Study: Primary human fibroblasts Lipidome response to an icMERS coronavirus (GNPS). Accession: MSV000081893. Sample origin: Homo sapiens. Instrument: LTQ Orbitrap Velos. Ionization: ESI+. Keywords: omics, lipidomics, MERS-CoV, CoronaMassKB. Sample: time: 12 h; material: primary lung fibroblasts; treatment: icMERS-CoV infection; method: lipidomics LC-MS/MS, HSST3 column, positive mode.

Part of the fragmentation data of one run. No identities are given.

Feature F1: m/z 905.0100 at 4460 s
mz,intensity
577.6315,50
603.7227,75
605.7335,138
886.2144,79
887.2532,348
888.1085,999

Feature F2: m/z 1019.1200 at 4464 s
mz,intensity
577.6531,48
605.6233,398
607.7037,60
633.7887,52
689.8842,108
691.7542,76
717.7803,407
719.8293,319
745.8645,182
983.2301,45
984.2339,82
1001.1814,999
1002.1351,148

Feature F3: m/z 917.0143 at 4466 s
mz,intensity
857.1866,44
863.9851,42
881.0502,48
882.1331,131
899.0643,520
900.0598,999

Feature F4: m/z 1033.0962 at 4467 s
mz,intensity
105.0973,436
109.1009,835
115.0752,999
137.0087,430
158.0306,461
223.1690,405
406.1084,416
472.8517,422
780.7060,441
932.2403,429
935.7333,434
1015.0544,891

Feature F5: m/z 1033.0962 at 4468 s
mz,intensity
534.7017,80
537.7663,63
679.7641,100
687.8621,91
703.8745,73
717.8704,112
732.7963,137
735.0740,68
737.2535,84
742.1683,72
745.8024,89
747.9292,113
759.9098,102
849.3604,61
901.1327,95
902.3354,62
908.3185,79
939.3407,64
950.1025,77
959.1880,138
961.2543,104
968.2734,316
970.2301,88
973.0205,220
977.2510,104
980.2579,141
984.1130,258
997.0920,73
998.1880,324
999.8757,791
1001.0214,112
1005.3301,75
1015.1648,999
1016.1619,796
1017.1123,102
1023.7278,117

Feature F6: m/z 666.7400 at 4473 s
mz,intensity
648.0059,999
648.9425,83

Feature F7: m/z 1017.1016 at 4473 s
mz,intensity
106.8889,999
156.0391,552
214.0649,514
214.2213,624
217.1217,915
327.8061,570
510.9573,646
641.3060,643
659.1680,566
746.3158,619
999.8860,592

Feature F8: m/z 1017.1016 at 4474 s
mz,intensity
522.6921,50
660.8333,84
661.9464,83
670.7903,48
688.8975,40
689.8524,200
715.9038,80
717.8247,98
748.5739,86
749.9811,83
813.9642,44
828.1470,43
852.1042,45
955.9812,42
957.1876,144
959.2002,53
964.2878,138
973.0264,46
973.8049,54
981.1580,105
982.3210,360
999.1528,745
1000.2242,999
1000.9119,100

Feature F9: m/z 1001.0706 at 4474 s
mz,intensity
93.0804,304
95.0853,379
102.0547,334
108.0449,293
123.1155,361
184.0725,999
243.1745,421
261.7337,345
296.3699,261
361.2127,318
377.2805,309
380.3997,318
408.7794,342
449.8576,346
532.4512,364
565.1849,390
614.6447,309
748.5086,321
767.1122,330
835.9167,301
840.8953,370
902.7095,302

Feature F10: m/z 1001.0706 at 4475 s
mz,intensity
538.7467,50
676.7790,44
908.2909,47
927.1230,181
941.1447,101
948.1798,123
965.4766,122
966.1881,999
983.1532,553
984.2528,403

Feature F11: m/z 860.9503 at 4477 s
mz,intensity
97.0203,179
97.1009,706
184.0730,999
218.7655,197
300.3258,640
323.6944,203
356.3866,812
357.9839,189
573.9305,193
579.4224,182
618.1487,216
842.9539,340

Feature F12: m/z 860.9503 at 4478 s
mz,intensity
842.4473,58
843.2866,270
844.0804,999

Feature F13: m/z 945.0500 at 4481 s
mz,intensity
650.8876,55
676.9116,107
909.2916,43
910.3309,66
926.3640,89
927.1461,482
928.1317,999

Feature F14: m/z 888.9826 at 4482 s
mz,intensity
576.7334,43
577.7585,42
605.0153,54
853.0968,51
854.1879,66
871.0715,496
872.0656,999

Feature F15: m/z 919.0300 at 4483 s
mz,intensity
562.9227,53
563.7860,57
564.7596,108
565.7212,59
591.0013,46
619.8385,46
858.5262,41
859.3311,45
884.1956,156
900.3448,140
901.1086,536
902.0537,999
902.8535,53
909.8756,40

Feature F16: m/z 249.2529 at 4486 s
mz,intensity
118.1224,395
132.1379,999

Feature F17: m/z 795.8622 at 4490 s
mz,intensity
132.1378,163
352.3924,167
646.7192,77
664.7300,999
795.8508,100

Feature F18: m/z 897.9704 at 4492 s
mz,intensity
477.5497,84
491.6919,44
505.7051,84
519.7610,58
533.7970,57
547.7686,57
561.7542,82
575.8039,116
589.8478,56
603.8639,97
617.9349,57
628.7997,60
629.8079,42
631.8286,77
645.9088,126
659.9310,58
673.9971,91
687.9642,67
701.8914,57
716.0811,88
730.0239,57
744.0421,79
758.0391,77
771.9440,60
786.1064,66
800.1357,68
814.0845,97
828.0800,121
838.0310,41
840.0907,74
842.1525,99
871.1167,271
880.0750,999
881.0258,137

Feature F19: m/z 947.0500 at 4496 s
mz,intensity
887.0403,51
928.5037,106
929.4431,484
930.1709,999

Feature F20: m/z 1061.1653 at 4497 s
mz,intensity
92.9015,610
133.0814,576
139.0539,718
143.0253,588
226.9527,730
374.6709,615
385.9867,910
423.6896,605
443.3640,999
613.2072,692
773.9346,690
847.0553,658
849.2262,767
1005.9470,969

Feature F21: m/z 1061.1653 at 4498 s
mz,intensity
1025.4288,102
1026.2614,54
1043.2905,999
1044.2614,84

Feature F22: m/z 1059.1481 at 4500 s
mz,intensity
90.1148,490
93.0916,429
111.8660,595
123.1195,514
157.1911,505
176.1005,500
185.2157,452
203.8170,478
250.0086,554
319.9405,501
322.1387,527
501.5925,460
501.6111,454
521.8645,474
628.7316,609
655.7306,680
673.1977,537
774.7448,513
938.9350,487
1009.8616,647
1041.1482,999

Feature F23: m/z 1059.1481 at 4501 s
mz,intensity
340.9584,45
806.7939,40
886.7432,41
900.9868,48
932.6896,57
939.9301,59
941.2965,74
947.1412,46
966.2334,53
982.9629,96
985.3069,59
996.2633,47
999.1375,45
1000.1855,128
1001.5597,84
1003.0702,97
1006.2905,139
1012.4611,88
1022.8414,71
1024.2627,557
1026.9794,68
1029.5712,79
1041.2441,873
1042.2765,999

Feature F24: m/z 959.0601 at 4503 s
mz,intensity
631.5826,41
659.7676,63
898.9651,95
923.0936,66
924.1815,212
940.3438,103
941.3196,504
942.1626,999

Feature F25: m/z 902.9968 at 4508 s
mz,intensity
590.7938,176
591.8130,71
603.7217,55
646.8669,95
885.1886,536
886.1521,999

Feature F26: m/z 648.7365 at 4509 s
mz,intensity
647.7250,228
648.3075,5
648.3562,6
648.4060,6
648.4552,6
648.5066,8
648.5531,7
648.7356,999
648.9070,5
648.9553,6
649.0043,6
649.0548,5

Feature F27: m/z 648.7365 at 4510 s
mz,intensity
648.2372,412
648.9531,999

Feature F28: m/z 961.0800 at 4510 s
mz,intensity
95.0856,312
97.1009,703
107.8621,309
139.9685,312
171.1159,871
260.7737,299
271.9933,289
314.8230,341
439.2331,999
491.2948,349
552.4478,309
558.7079,320
574.1630,316
603.9946,291
607.2594,269
637.6323,356
691.2100,292
691.5123,658
785.6458,368
876.1617,376
942.9454,634

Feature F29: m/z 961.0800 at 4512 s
mz,intensity
605.7588,72
687.8644,46
900.7781,67
925.3059,51
926.0848,269
943.1488,342
944.0741,999
945.0198,60

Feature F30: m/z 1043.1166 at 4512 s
mz,intensity
98.0232,404
109.1007,539
119.0599,416
124.0868,384
156.1536,382
177.1143,426
184.0715,758
197.7716,444
258.1073,426
270.3388,405
490.4034,422
538.5851,692
789.1765,448
902.9583,450
1025.1372,999

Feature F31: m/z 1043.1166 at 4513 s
mz,intensity
687.8121,212
715.9099,87
969.3107,123
983.7190,40
990.3267,107
1008.3464,999
1024.5203,55
1025.2972,463
1026.2224,480

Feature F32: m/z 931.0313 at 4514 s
mz,intensity
618.8186,213
619.8088,126
646.8549,102
913.1927,648
914.2189,999

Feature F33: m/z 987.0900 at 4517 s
mz,intensity
95.0848,118
96.9999,54
97.1008,139
98.0168,56
103.9041,50
106.8877,73
109.1009,167
111.1169,150
116.9971,53
123.1168,145
125.1322,75
127.1620,51
137.1309,79
146.0986,48
151.1506,66
190.0949,47
239.9014,52
254.0401,60
300.3248,77
327.9755,48
414.1276,52
423.1240,47
486.9073,50
524.8777,50
628.0439,50
633.6791,50
636.0754,56
637.0803,54
650.7202,85
654.8662,59
659.5996,63
674.2277,51
699.4696,61
803.0367,54
987.0895,999

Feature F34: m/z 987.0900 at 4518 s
mz,intensity
631.8579,40
659.6348,78
687.7135,55
927.1071,59
951.2041,57
952.1470,71
969.0093,434
970.1564,999
970.8373,56

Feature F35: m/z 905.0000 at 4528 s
mz,intensity
184.0728,20
590.6622,24
591.6623,61
592.6655,30
646.7141,8
647.7244,29
648.7335,14
885.9878,65
886.9987,33
905.0072,999

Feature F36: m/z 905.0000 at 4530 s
mz,intensity
591.8265,101
592.8224,68
603.7255,109
605.7452,130
886.1908,461
887.1852,522
888.0996,999

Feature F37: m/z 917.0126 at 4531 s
mz,intensity
871.1616,46
882.0593,49
898.4174,80
899.1647,334
900.1478,999

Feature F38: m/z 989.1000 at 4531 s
mz,intensity
97.1008,999
99.8910,270
106.8898,358
109.1009,498
111.1162,763
145.1208,292
171.1129,567
184.0730,478
185.2338,298
210.0155,280
324.1159,328
374.6539,392
388.4648,293
438.5150,319
611.5595,305
887.1009,278
970.9930,673

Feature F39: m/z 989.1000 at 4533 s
mz,intensity
928.8853,66
954.0957,61
970.4611,107
971.4844,421
972.2046,999

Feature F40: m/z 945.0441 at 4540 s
mz,intensity
926.2490,59
927.3253,291
928.1768,999
